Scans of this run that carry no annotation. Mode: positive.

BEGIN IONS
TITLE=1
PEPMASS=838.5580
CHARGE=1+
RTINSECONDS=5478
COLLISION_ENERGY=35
653.4860 100
END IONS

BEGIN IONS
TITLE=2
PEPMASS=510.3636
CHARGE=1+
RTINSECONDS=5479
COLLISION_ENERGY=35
313.3308 8
331.1671 100
401.0025 19
475.0821 12
479.2881 9
481.7037 11
491.7273 4
492.5605 90
493.3859 7
END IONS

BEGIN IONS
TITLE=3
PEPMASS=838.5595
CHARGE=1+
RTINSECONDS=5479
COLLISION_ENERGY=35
554.1271 5
653.5278 100
802.4078 4
END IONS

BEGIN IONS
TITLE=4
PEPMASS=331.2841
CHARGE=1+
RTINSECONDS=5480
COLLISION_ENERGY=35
313.2652 100
END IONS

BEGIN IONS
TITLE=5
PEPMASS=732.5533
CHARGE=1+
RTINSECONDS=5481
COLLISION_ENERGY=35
591.5549 100
END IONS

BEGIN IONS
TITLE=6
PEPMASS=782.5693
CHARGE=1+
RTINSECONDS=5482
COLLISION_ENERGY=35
262.0190 82
381.3351 57
518.5023 40
523.6047 64
642.7050 56
652.5782 96
712.0435 100
723.4772 57
752.1221 64
765.3979 85
END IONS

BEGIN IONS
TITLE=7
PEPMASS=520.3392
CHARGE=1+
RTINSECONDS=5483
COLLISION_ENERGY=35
183.9961 20
502.4548 100
503.4612 35
END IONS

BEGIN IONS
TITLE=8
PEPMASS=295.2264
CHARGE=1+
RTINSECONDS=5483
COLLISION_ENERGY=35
277.2288 100
END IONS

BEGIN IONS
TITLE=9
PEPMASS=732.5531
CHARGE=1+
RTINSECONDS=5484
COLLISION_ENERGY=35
591.5193 100
END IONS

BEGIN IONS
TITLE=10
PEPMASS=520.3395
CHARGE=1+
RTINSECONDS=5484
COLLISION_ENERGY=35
184.0199 21
502.4393 100
503.4456 31
END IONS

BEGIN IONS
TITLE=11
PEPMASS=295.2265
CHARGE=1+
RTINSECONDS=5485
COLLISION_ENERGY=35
277.1752 100
END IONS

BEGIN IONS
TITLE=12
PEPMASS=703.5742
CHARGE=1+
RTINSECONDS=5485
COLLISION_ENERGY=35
450.4261 4
505.4073 5
543.2974 7
544.2383 5
563.4636 7
564.6356 17
581.0809 4
616.3736 4
686.4756 100
687.5850 38
END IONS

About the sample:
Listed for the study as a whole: food metagenome, blank sample
MS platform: LTQ-FT (Thermo Fisher Scientific)
Sample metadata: organism: food metagenome; food: Bread
Title: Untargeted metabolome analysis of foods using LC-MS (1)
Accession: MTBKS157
